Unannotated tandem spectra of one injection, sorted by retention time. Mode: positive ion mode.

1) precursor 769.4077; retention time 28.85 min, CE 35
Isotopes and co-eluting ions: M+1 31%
557.4197	999
751.4119	23
664.5014	22

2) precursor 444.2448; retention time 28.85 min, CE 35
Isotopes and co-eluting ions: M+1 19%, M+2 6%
426.2331	999
203.1230	459
427.2553	400
242.0181	278
434.6796	221
435.5313	132
214.2685	79
431.4882	69
312.2656	67
218.1275	66
223.9939	64
298.2427	54
331.3597	47
433.4424	38
438.1313	38
369.2417	38
408.2467	35
244.2539	35
217.2012	34
424.9034	34
409.2808	33
328.1708	33
246.1573	33
390.7026	33
147.0840	28
342.3791	28
201.0518	28
362.8542	26

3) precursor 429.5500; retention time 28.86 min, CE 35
245.0886	999
401.8130	263
417.8570	99
354.1351	40
412.3411	22
402.4268	21
420.4803	21

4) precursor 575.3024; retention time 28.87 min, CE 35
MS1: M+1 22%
557.3323	999
443.2386	867
349.1281	489
558.2809	448
331.1368	279
444.2054	180
425.1486	115
350.2437	85
216.9667	76
313.1462	73
342.1571	69
234.1304	66
540.3266	61
332.2371	57
227.1175	53
539.2271	50
559.3192	46
330.0818	42
462.2554	40
415.1933	34
398.2742	24

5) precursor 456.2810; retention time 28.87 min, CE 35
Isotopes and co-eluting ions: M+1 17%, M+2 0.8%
244.1151	999
245.1331	129

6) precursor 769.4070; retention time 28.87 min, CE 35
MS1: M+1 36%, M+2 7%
557.3465	999

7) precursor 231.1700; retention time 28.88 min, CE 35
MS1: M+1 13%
85.9759	999
185.1160	837
213.1120	556
131.9736	136
117.9565	102
222.1942	72
202.9151	67

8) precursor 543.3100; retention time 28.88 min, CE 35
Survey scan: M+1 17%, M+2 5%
244.2282	999
525.2016	870
533.8283	737
428.9802	676
534.6141	654
230.1521	541
483.4469	426
331.2036	334
419.9690	256
526.3107	161
343.3188	157
358.2473	153
503.2181	100
474.1671	89
516.0132	89
396.3221	76
227.1606	67
468.3346	62
397.4572	61
512.0691	59
432.8615	54
486.4925	54
474.8590	53
507.8665	52
372.3666	48
368.0733	46
359.1590	46
430.0409	45

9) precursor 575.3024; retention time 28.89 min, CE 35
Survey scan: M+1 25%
557.3711	999
443.2657	965
349.1420	504
558.2729	489
331.1234	300
444.2350	195
425.2062	115
342.1409	100
350.1972	77
559.3597	74
217.0517	65
332.2330	64
330.0945	63
234.1204	62
313.2315	62
540.3141	59
462.2321	46
539.3167	42
415.2430	37
227.0397	36
426.3081	28
314.2089	24
445.2060	20
312.3121	20

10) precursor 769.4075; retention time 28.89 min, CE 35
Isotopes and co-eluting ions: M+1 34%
557.3896	999
751.3694	23

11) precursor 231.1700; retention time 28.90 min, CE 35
85.9247	999
213.0062	771
185.0145	763
132.0320	197
71.9742	138
202.8506	65
118.0046	57
215.0099	45
200.9269	39
213.9411	28
168.0111	22
201.7891	20

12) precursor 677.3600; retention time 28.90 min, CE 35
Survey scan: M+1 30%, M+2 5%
459.3342	999
441.3353	242
659.4234	232
531.3142	83
313.1820	80
513.3896	72
658.5238	62
331.0885	50
641.3533	44
295.1307	35
442.2288	25
529.4592	25
423.3347	23
530.4940	22
667.6944	20

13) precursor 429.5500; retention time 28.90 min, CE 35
245.1477	999
401.9754	303
417.9468	166
354.1642	37
348.7854	22

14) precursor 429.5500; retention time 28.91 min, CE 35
245.1161	999
401.8449	238
417.8715	127
354.1738	37

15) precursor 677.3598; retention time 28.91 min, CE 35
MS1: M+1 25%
459.3536	999
659.3900	234
441.3036	228
531.3985	79
513.2625	70
658.4081	64
313.2610	57
331.1569	43
641.5205	42
295.1854	36
503.2298	21
435.3012	21

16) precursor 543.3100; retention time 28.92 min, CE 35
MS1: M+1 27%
244.1214	999
525.1545	719
533.8906	454
230.1880	440
534.6348	352
428.9583	308
331.1772	234
483.4932	205
343.2797	180
420.0563	119
358.1574	117
342.3093	105
526.2178	99
515.8783	95
428.0240	63
474.3719	60
227.1477	59
411.1223	50
511.9590	50
485.4662	50
486.5380	43
507.3834	39
312.9426	37
415.3172	35
397.2334	34
468.4310	33
484.6656	33
404.7766	30

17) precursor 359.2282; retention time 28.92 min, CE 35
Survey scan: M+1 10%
227.0180	999
349.9527	368
341.2120	253
245.1193	251
299.2358	205
340.3512	203
323.3751	185
199.1682	177
342.2803	82
306.3383	63
132.9214	63
324.3999	57
246.2380	53
213.0819	50
140.0789	41
271.2560	41
322.3346	35
285.1281	32
327.3272	30
300.1474	29
201.0047	24
270.2027	24
335.7905	23
147.1147	22
264.8563	22

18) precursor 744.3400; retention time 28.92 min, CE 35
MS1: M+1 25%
358.2800	999
579.2802	821
726.3917	502
597.2881	426
736.3844	236
551.3594	200
387.1472	152
727.5804	143
486.3069	123
500.3250	122
598.4011	116
466.2564	91
708.3664	81
680.4782	79
671.5267	74
480.5005	74
369.2365	73
340.1760	62
725.3276	62
497.5363	51
735.1031	46
468.2680	44
615.9427	42
430.1887	40
729.1159	36
657.5611	35
675.5817	35
344.2407	31

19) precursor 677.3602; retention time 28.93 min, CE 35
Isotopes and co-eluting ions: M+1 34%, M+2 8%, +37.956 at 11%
459.2991	999
441.3883	266
659.4095	216
313.1726	79
513.2740	73
331.2973	64
531.4275	54
295.1039	47
641.6080	37
530.7447	35
460.2516	24
423.2787	22
658.2367	22
664.7056	22

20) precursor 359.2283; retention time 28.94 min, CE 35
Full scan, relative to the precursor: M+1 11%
227.1196	999
245.1393	205
349.8860	194
299.2434	190
340.3654	174
323.2852	168
341.2630	162
199.1046	135
342.2716	103
132.9789	67
271.1996	60
246.1933	49
324.3377	44
140.0699	33
213.2200	30
300.2841	27
350.7961	23
322.1462	20

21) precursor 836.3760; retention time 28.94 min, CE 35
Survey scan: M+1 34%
819.4536	999
818.6845	233
620.4633	224
704.4315	158
377.2277	111
603.4108	102
801.5332	91
488.3995	71
505.4231	62
460.3221	56
442.3145	50
817.5991	49
557.3394	44
783.4935	40
332.2729	37
722.3133	33
686.3689	26
585.3297	25

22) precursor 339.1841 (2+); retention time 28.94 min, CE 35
459.3350	999
219.0270	510
329.9462	282
191.0001	120
320.6180	95
230.1921	92
217.0828	61
460.4538	57
323.2477	43
331.0214	41
307.8158	40
322.4567	38
406.8819	37
332.9302	36
321.2303	34
327.0711	32
385.2400	24
368.7548	23
450.5689	22
304.9593	22
254.9977	21
416.7740	20

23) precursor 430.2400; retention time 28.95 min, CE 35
245.1208	999
401.9407	600
418.0334	346
246.1115	239
354.1038	64
348.8155	33
355.2887	32
402.8958	28
411.9071	26
421.4093	23
280.2981	21

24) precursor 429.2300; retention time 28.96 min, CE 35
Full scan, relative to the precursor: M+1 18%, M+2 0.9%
245.1121	999
401.7875	43

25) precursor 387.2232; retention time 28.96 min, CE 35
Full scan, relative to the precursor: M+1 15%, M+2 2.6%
203.0490	999
369.1612	274
254.0338	262
272.1770	219
187.0818	174
370.3188	143
377.6834	91
298.2116	75
280.1343	61
351.1215	31
256.1634	30
365.9800	30
274.3297	29
359.4087	29
185.0838	29
200.9641	28
375.9726	28
380.7407	26
217.1296	25
351.9678	24
355.1466	24

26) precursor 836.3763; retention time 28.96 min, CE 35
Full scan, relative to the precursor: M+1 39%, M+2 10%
819.4633	999
620.4422	238
818.5499	184
704.3651	183
377.1944	90
603.4517	78
801.4897	71
460.2430	62
505.2802	59
488.3489	58
442.3083	36
557.3929	35
686.3171	33
332.1531	32
783.5247	32
722.5258	28
817.3697	21

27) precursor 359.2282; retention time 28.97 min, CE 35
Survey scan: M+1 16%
227.0262	999
341.3085	190
323.2792	185
245.2056	176
199.0918	159
340.3373	146
299.3013	128
349.6864	125
133.0401	74
324.3696	63
350.3998	57
271.1577	52
342.2035	52
246.2536	51
300.2786	44
213.1369	31
306.1973	29
228.1362	24
140.0993	22

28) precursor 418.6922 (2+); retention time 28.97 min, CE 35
620.4063	999
409.9219	354
216.9838	217
704.3963	172
485.5345	99
400.5460	96
189.1099	65
505.3940	56
502.2462	39
285.0984	38
377.3911	37
332.2495	37
401.3077	31
486.4841	28
603.3412	26
153.7827	26
609.4788	23
469.6415	22
621.4537	22

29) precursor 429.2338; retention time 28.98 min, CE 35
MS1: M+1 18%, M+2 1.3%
245.1060	999
401.8428	26

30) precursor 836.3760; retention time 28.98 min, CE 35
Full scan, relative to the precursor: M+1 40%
819.4658	999
620.4401	253
818.6768	225
704.3872	184
377.2640	97
801.5223	94
488.3998	93
603.2488	78
460.3508	71
505.3391	62
332.1202	53
442.2929	47
722.4705	42
686.3057	39
817.5656	36
783.4213	27
557.4202	26
244.1723	23
800.4821	23
443.3354	20

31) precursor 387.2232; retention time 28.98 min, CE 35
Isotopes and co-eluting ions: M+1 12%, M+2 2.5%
203.0288	999
369.1998	346
253.9823	263
271.9871	224
298.1167	170
378.4231	147
370.2851	118
187.0782	116
351.6953	60
217.0586	59
156.1640	51
280.1462	48
355.6743	39
365.0519	32
274.1914	29
303.7993	28
379.7609	28
377.6775	27
354.6980	25
380.7858	24
343.4044	22
352.3841	22
244.1847	22
375.3981	20

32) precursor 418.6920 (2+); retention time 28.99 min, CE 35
620.4040	999
409.9826	270
217.0800	264
704.3534	177
621.3253	70
189.0671	69
485.6165	58
400.5951	52
505.4145	47
401.3287	43
153.8775	32
332.1983	28
705.4226	24
377.2479	23
171.0364	23
502.2744	22

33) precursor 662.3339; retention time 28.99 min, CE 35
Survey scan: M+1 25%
436.2203	999
644.3803	799
645.3694	729
443.1713	323
557.2973	320
418.2213	314
419.2271	251
627.2942	219
437.2552	177
540.2803	153
539.3089	145
626.3130	131
400.2253	131
425.1993	114
646.2842	114
331.1641	113
444.2515	103
401.2617	99
549.3665	92
558.2936	91
628.3482	80
522.4250	78
609.3757	73
330.2931	62
313.1569	59
321.2692	48
312.1387	46
514.3311	39

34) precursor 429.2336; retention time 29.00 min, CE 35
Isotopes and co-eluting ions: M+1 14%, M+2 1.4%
245.1164	999
420.0764	22

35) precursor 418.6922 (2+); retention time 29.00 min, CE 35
620.3693	999
217.0451	231
704.4097	192
409.7001	178
410.3193	124
400.8663	70
189.0676	65
621.4357	61
505.4222	57
485.6490	53
377.3066	37
332.1415	36
153.8956	35
400.0796	34
285.1449	25
705.2733	22

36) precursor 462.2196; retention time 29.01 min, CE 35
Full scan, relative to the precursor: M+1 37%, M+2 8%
331.0677	999
444.2580	610
453.1419	238
426.3380	157
313.1232	114
260.0510	95
443.4593	91
159.0520	89
303.1715	71
416.2609	57
315.1219	55
186.9298	52
445.1010	48
318.2187	29
370.3623	28
398.1787	22

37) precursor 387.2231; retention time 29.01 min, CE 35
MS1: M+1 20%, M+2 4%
203.1015	999
369.1915	463
377.9419	332
254.0164	295
370.3322	226
271.9026	209
375.2780	197
298.0910	178
187.1836	142
351.2233	73
279.6960	65
343.4252	53
156.1809	51
274.3088	50
356.2004	45
256.1683	40
372.6812	35
225.2372	35
228.0726	34
376.9442	33
378.8835	32
269.9499	27
305.9339	26
204.1702	26
320.1874	26
243.0345	25
352.0742	25
217.1425	23

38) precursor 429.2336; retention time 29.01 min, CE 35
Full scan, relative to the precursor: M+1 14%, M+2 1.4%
219.0316	999
284.1130	546
246.1276	500
245.0754	397
413.3166	319
213.0128	290
349.7944	223
184.9539	134
412.6885	125
422.7950	105
201.0755	72
247.1054	67
148.0149	56
184.1453	43
419.4970	42
414.3062	38
395.3243	34
204.0235	33
332.2289	31
239.2224	30
298.8052	28
372.2430	25
377.7535	24
317.1215	23
356.1859	21

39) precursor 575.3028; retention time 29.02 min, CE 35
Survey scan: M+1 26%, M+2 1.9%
557.3254	999
443.2109	920
349.2151	405
558.3727	214
331.2207	186
342.2902	122
216.9107	109
425.1589	105
313.0938	93
234.0955	69
227.0405	65
539.3622	61
540.3713	48
462.4591	47
330.2621	44
332.1557	37
415.3458	34
347.1002	26
566.7380	26
460.3588	20

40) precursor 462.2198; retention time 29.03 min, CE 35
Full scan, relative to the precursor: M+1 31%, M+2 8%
331.1556	999
444.2869	613
443.4846	228
453.3904	169
426.2417	130
313.2600	100
260.0965	92
452.4697	92
303.0917	75
315.2033	73
159.0390	71
186.8101	56
318.1002	47
445.2767	44
416.3000	44
235.0628	29
286.1068	25
249.1987	21
375.1360	21
398.0576	21
298.2181	20

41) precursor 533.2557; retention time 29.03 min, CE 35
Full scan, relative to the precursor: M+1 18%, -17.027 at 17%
515.3115	999
402.1754	654
384.2052	422
514.5094	170
405.2830	169
334.1501	156
315.1859	150
454.4848	125
497.3066	123
316.0991	84
417.3983	69
399.3541	67
387.1921	66
272.2084	64
479.2101	60
524.0148	60
367.2006	59
356.2325	47
271.1514	47
427.2888	41
462.1980	39
258.1638	37
383.1152	36
400.4109	34
418.2900	34
374.1529	34
242.9856	29
410.2410	28

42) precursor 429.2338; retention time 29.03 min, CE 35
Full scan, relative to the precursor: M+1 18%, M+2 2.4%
219.0625	999
245.2512	595
284.0815	568
246.1299	498
413.2603	458
212.9410	372
349.7856	210
422.1544	207
412.4595	154
414.2996	104
184.9976	100
247.2184	94
148.0274	94
389.0400	86
395.1367	85
424.9248	74
204.1192	70
353.9918	66
328.9789	62
283.3530	52
332.2770	51
386.7193	49
312.0187	49
239.0416	48
226.8373	47
355.2408	47
343.9397	46
366.8214	46

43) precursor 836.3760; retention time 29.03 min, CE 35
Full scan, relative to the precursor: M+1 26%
819.3845	999
820.4042	363
620.4266	220
704.4299	151
377.3117	81
603.2739	65
460.2579	62
488.4675	61
705.5505	61
505.3730	59
801.4294	55
621.4200	55
332.2078	36
783.4788	29
442.1995	28
802.5240	27
557.3665	24
722.2494	24
443.3101	23
489.3461	22
604.4437	20

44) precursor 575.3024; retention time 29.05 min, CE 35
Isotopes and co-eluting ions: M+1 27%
557.2788	999
443.2877	810
349.2289	353
558.3366	245
331.1536	233
342.2162	104
425.2595	93
216.9993	88
313.0962	62
234.1251	60
227.0648	53
330.0829	43
415.2491	39
540.2244	38
462.4071	34
539.3378	29
444.4149	25
332.0456	22
429.3405	22
565.3867	21
347.2463	21

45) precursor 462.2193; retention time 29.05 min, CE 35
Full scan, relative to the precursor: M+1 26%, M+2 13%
331.0728	999
444.2790	630
443.4671	187
426.2780	135
453.4680	133
159.0796	114
313.1965	101
303.1318	90
260.0848	77
452.7487	72
445.2040	48
315.2125	41
316.1778	38
186.9328	37
370.4027	35
452.1457	31
357.2241	30
416.3366	26
318.2803	26
226.9317	25
398.2314	25
286.1033	20

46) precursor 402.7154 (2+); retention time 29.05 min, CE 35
558.3710	999
247.0797	273
219.0872	178
443.2579	47
393.8252	44
393.1652	39
561.2956	33

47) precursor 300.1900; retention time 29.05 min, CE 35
211.0513	999
187.1208	904
183.0907	164
227.0445	62
282.1375	60
291.0129	25
199.1476	23

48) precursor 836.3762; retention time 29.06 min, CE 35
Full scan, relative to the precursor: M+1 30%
819.3499	999
820.5256	379
620.3900	241
704.4354	151
377.2640	80
603.3354	73
460.3649	62
488.3520	55
801.4214	54
505.3731	51
621.2873	47
705.5109	43
442.3050	33
722.4598	28
802.3882	25
332.1519	24
557.4033	22
783.4536	21

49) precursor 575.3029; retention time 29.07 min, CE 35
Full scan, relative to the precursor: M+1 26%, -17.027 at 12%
557.3172	999
443.2691	783
558.3633	318
349.1815	306
331.1224	240
425.1574	96
217.1145	83
540.3902	67
313.1056	61
234.1513	55
330.0024	54
342.4149	47
539.3531	40
462.2501	35
226.9551	32
415.3945	32
341.7634	26
314.1805	25
460.4241	24
444.1794	21
347.3980	20
398.2657	20

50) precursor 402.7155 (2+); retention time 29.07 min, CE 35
558.3505	999
247.0857	254
219.1817	164
443.3159	52
393.9229	43
362.2448	33
561.3736	26
393.2608	21
657.4041	21
559.3668	20

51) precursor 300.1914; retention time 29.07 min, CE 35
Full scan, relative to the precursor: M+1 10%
210.9925	999
187.1075	827
183.0912	194
282.1441	60
227.0917	57

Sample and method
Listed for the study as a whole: food metagenome, blank sample
MS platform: LTQ-FT (Thermo Fisher Scientific)
This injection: organism: food metagenome; food: Natto
Study: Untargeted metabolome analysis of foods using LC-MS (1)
